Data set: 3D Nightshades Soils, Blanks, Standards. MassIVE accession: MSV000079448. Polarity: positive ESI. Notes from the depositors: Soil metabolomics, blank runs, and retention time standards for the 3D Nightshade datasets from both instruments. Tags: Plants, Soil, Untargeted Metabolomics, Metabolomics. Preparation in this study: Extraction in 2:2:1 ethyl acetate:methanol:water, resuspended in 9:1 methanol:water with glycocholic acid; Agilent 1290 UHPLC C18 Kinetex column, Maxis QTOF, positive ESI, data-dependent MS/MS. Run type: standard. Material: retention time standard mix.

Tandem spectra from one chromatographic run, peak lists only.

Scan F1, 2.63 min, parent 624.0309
331.952 (26) / 393.970 (37) / 413.975 (29) / 455.986 (34) / 475.993 (32) / 477.987 (62) / 540.004 (141) / 558.015 (54) / 622.029 (999) / 624.032 (24)

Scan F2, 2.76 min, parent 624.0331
393.969 (35) / 413.976 (21) / 415.971 (27) / 455.986 (25) / 475.992 (26) / 477.988 (52) / 540.004 (121) / 558.015 (44) / 622.029 (999) / 624.031 (22)

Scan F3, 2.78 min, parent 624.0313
331.952 (23) / 393.969 (35) / 413.974 (24) / 455.986 (30) / 475.991 (31) / 477.987 (52) / 540.004 (119) / 558.014 (39) / 622.029 (999) / 624.032 (20)

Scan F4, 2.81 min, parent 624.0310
393.969 (26) / 415.971 (20) / 455.987 (34) / 475.993 (40) / 477.989 (52) / 540.005 (151) / 541.006 (19) / 558.014 (48) / 622.029 (999) / 624.032 (23)

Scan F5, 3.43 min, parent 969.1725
311.081 (229) / 349.026 (568) / 350.031 (90) / 367.038 (610) / 385.049 (908) / 386.050 (122) / 513.064 (148) / 659.100 (999) / 660.103 (323) / 661.099 (236)

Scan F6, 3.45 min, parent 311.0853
108.046 (353) / 154.062 (116) / 155.069 (112) / 156.013 (759) / 156.079 (999) / 157.080 (113) / 173.059 (78) / 218.024 (262) / 245.104 (289) / 311.083 (553)

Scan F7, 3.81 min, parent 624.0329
331.953 (21) / 393.970 (31) / 413.976 (24) / 455.987 (33) / 475.992 (34) / 477.989 (58) / 540.005 (118) / 558.014 (33) / 622.029 (999) / 624.033 (23)

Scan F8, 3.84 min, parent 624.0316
331.953 (26) / 393.970 (32) / 413.973 (26) / 455.986 (20) / 475.992 (45) / 477.989 (49) / 540.005 (132) / 558.016 (50) / 622.029 (999) / 624.030 (26)

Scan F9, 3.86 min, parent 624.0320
393.969 (34) / 413.976 (25) / 455.985 (30) / 475.991 (30) / 477.987 (58) / 540.005 (131) / 541.005 (25) / 558.015 (44) / 622.028 (999) / 624.031 (25)

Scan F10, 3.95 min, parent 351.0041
334.104 (999) / 335.107 (283)

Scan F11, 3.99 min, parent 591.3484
105.071 (17) / 117.070 (28) / 155.086 (19) / 191.087 (17) / 233.132 (134) / 234.136 (27) / 278.191 (999) / 279.194 (200) / 280.196 (29)

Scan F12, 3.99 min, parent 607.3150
105.071 (47) / 117.070 (36) / 155.086 (43) / 191.084 (85) / 205.098 (30) / 233.133 (234) / 234.135 (40) / 278.190 (999) / 279.192 (277)

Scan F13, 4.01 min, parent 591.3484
105.069 (23) / 117.070 (42) / 191.085 (20) / 233.132 (158) / 234.137 (31) / 278.191 (999) / 279.194 (215) / 280.194 (25)

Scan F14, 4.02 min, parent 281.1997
105.071 (198) / 117.071 (235) / 118.074 (183) / 191.086 (216) / 192.090 (489) / 206.105 (232) / 219.113 (316) / 233.133 (186) / 234.137 (999) / 279.194 (836)

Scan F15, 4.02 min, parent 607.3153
105.071 (29) / 117.071 (41) / 191.086 (32) / 205.102 (20) / 233.133 (168) / 234.135 (53) / 278.190 (999) / 279.194 (233) / 280.195 (29) / 284.086 (20)

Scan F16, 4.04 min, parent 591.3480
117.071 (52) / 155.087 (34) / 191.084 (30) / 233.131 (177) / 234.135 (27) / 278.190 (999) / 279.193 (271)

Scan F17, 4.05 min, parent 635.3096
205.100 (54) / 233.133 (216) / 234.135 (64) / 278.189 (999) / 279.194 (271) / 312.123 (271) / 313.127 (46)

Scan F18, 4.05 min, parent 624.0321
351.960 (17) / 393.969 (18) / 415.971 (23) / 455.985 (24) / 475.991 (24) / 477.989 (56) / 540.005 (122) / 558.015 (42) / 622.029 (999) / 624.031 (22)

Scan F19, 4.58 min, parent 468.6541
268.097 (106) / 269.100 (25) / 319.096 (686) / 320.099 (63) / 328.102 (999) / 329.103 (79) / 330.098 (23) / 370.096 (24) / 388.106 (28) / 468.653 (98)

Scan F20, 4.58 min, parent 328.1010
184.114 (66) / 212.107 (112) / 268.095 (999) / 269.099 (182) / 280.063 (38) / 286.108 (41) / 310.074 (88) / 316.088 (59) / 319.094 (335) / 328.101 (574)

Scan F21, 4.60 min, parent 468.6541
268.097 (144) / 269.099 (48) / 319.096 (713) / 320.099 (62) / 322.104 (34) / 328.102 (999) / 329.102 (119) / 330.097 (24) / 388.106 (42) / 468.652 (80)

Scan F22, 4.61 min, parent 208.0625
148.087 (324) / 169.537 (199) / 178.543 (416) / 184.110 (528) / 187.548 (711) / 196.554 (999) / 197.054 (176)

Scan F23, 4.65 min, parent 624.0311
322.104 (95) / 351.957 (24) / 393.970 (39) / 415.971 (26) / 455.986 (38) / 475.993 (32) / 477.988 (74) / 540.005 (153) / 558.016 (49) / 622.029 (999)

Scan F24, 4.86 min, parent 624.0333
393.971 (38) / 413.975 (30) / 415.971 (23) / 455.987 (32) / 475.992 (29) / 477.988 (53) / 540.006 (114) / 558.016 (43) / 622.029 (999) / 624.036 (32)

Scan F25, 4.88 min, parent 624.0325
393.970 (45) / 413.974 (34) / 415.973 (38) / 455.984 (38) / 475.993 (28) / 477.987 (59) / 540.006 (132) / 558.019 (49) / 622.029 (999) / 624.032 (34)

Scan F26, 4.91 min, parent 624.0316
393.971 (31) / 413.976 (25) / 415.971 (25) / 455.986 (29) / 475.992 (31) / 477.989 (48) / 540.005 (144) / 558.015 (39) / 622.029 (999) / 624.033 (22)

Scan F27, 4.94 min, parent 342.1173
212.107 (90) / 268.097 (999) / 269.101 (154) / 298.071 (55) / 314.086 (215) / 316.086 (69) / 319.097 (159) / 328.101 (220) / 333.112 (133) / 342.116 (254)

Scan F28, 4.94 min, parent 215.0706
162.533 (195) / 171.536 (171) / 180.542 (244) / 184.114 (150) / 185.554 (126) / 189.548 (999) / 190.048 (134) / 194.557 (175) / 203.562 (697) / 212.108 (585)

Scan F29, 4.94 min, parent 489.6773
268.097 (118) / 305.081 (65) / 314.087 (85) / 319.097 (203) / 328.102 (263) / 333.113 (999) / 334.114 (77) / 342.119 (952) / 343.120 (81) / 489.679 (256)

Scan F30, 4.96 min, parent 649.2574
319.097 (127) / 333.114 (721) / 336.128 (999) / 336.728 (270) / 337.126 (997) / 338.127 (202) / 342.118 (514) / 489.679 (331) / 490.181 (298) / 490.681 (130)

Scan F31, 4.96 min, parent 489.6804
268.098 (125) / 305.081 (46) / 314.087 (134) / 319.097 (183) / 328.102 (297) / 333.113 (914) / 334.115 (69) / 342.119 (999) / 343.120 (79) / 489.678 (222)

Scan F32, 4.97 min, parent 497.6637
268.098 (852) / 269.099 (133) / 327.083 (125) / 340.101 (57) / 341.099 (999) / 342.099 (341) / 343.097 (104) / 370.074 (182) / 371.076 (52) / 386.069 (172)

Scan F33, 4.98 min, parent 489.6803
268.098 (156) / 305.081 (56) / 314.087 (106) / 319.097 (234) / 328.102 (320) / 333.114 (925) / 334.114 (73) / 342.119 (999) / 343.120 (94) / 489.678 (210)

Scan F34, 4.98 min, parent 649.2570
319.097 (112) / 333.113 (680) / 334.115 (106) / 336.127 (999) / 336.726 (222) / 337.126 (996) / 338.127 (159) / 342.118 (477) / 489.679 (243) / 490.180 (214)

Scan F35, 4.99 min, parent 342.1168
268.097 (999) / 269.100 (172) / 276.092 (63) / 305.081 (92) / 314.086 (129) / 316.085 (66) / 319.097 (148) / 328.101 (268) / 333.109 (180) / 342.116 (183)

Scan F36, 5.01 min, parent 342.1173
212.106 (105) / 268.097 (999) / 269.100 (147) / 276.091 (116) / 305.083 (82) / 314.086 (190) / 319.096 (139) / 328.101 (308) / 333.113 (239) / 342.116 (334)

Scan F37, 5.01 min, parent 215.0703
113.965 (388) / 184.112 (935) / 190.048 (630) / 204.062 (378) / 212.105 (999) / 213.111 (250)

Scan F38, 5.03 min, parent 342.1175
212.108 (68) / 268.096 (999) / 269.101 (185) / 298.076 (68) / 314.086 (170) / 316.083 (89) / 319.096 (132) / 328.100 (422) / 333.111 (172) / 342.118 (254)

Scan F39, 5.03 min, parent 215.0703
184.111 (999) / 190.086 (303) / 195.056 (309) / 204.067 (421) / 212.107 (785)

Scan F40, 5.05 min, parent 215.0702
184.111 (840) / 190.051 (329) / 204.062 (326) / 212.107 (999)

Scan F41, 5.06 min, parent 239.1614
190.048 (657) / 195.056 (307) / 204.066 (999) / 212.110 (312) / 215.073 (380)

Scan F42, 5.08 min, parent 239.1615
184.115 (339) / 190.049 (629) / 204.062 (999) / 215.072 (448)

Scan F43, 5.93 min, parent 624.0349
393.970 (38) / 413.973 (27) / 415.971 (22) / 455.986 (40) / 475.992 (39) / 477.988 (55) / 540.005 (170) / 558.017 (54) / 622.029 (999) / 624.034 (24)

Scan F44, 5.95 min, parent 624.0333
331.954 (23) / 393.969 (47) / 413.977 (31) / 455.984 (27) / 475.993 (27) / 477.989 (71) / 540.005 (130) / 558.016 (37) / 622.029 (999) / 624.029 (26)

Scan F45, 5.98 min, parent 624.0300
331.954 (34) / 351.959 (22) / 393.970 (31) / 475.994 (33) / 477.989 (52) / 540.005 (139) / 541.008 (28) / 558.016 (51) / 622.029 (999) / 624.032 (26)

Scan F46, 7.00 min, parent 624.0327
331.954 (31) / 351.960 (26) / 393.972 (48) / 413.977 (32) / 455.988 (35) / 475.993 (42) / 477.989 (52) / 540.005 (123) / 558.016 (56) / 622.029 (999)

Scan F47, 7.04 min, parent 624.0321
331.953 (27) / 393.969 (48) / 413.978 (29) / 455.988 (38) / 475.992 (47) / 477.988 (76) / 540.006 (124) / 558.016 (51) / 622.029 (999) / 624.031 (24)

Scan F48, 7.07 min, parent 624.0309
331.952 (24) / 393.972 (36) / 413.973 (28) / 415.973 (35) / 455.988 (29) / 475.993 (39) / 477.988 (77) / 540.005 (165) / 558.016 (57) / 622.029 (999)

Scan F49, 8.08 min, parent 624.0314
331.955 (24) / 393.971 (31) / 413.977 (34) / 415.971 (40) / 455.986 (39) / 477.989 (70) / 540.006 (131) / 558.014 (58) / 622.029 (999) / 624.032 (26)

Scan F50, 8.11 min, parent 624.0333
393.970 (30) / 413.975 (32) / 455.986 (35) / 475.993 (40) / 477.987 (70) / 540.005 (137) / 541.006 (30) / 558.014 (62) / 622.029 (999) / 624.034 (26)

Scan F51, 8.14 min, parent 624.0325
331.952 (33) / 393.970 (40) / 455.988 (35) / 475.993 (31) / 477.989 (59) / 540.006 (134) / 541.008 (24) / 558.018 (45) / 622.029 (999) / 624.031 (31)

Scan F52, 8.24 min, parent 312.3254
268.096 (104) / 312.326 (999)

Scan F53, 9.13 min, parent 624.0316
331.952 (35) / 393.972 (51) / 413.975 (32) / 415.974 (37) / 455.986 (36) / 475.991 (67) / 477.989 (71) / 540.005 (181) / 558.020 (75) / 622.029 (999)

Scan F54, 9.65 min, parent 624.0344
393.970 (57) / 415.969 (50) / 455.990 (48) / 475.995 (40) / 477.986 (71) / 540.006 (167) / 541.007 (28) / 558.017 (63) / 622.028 (999) / 624.033 (56)
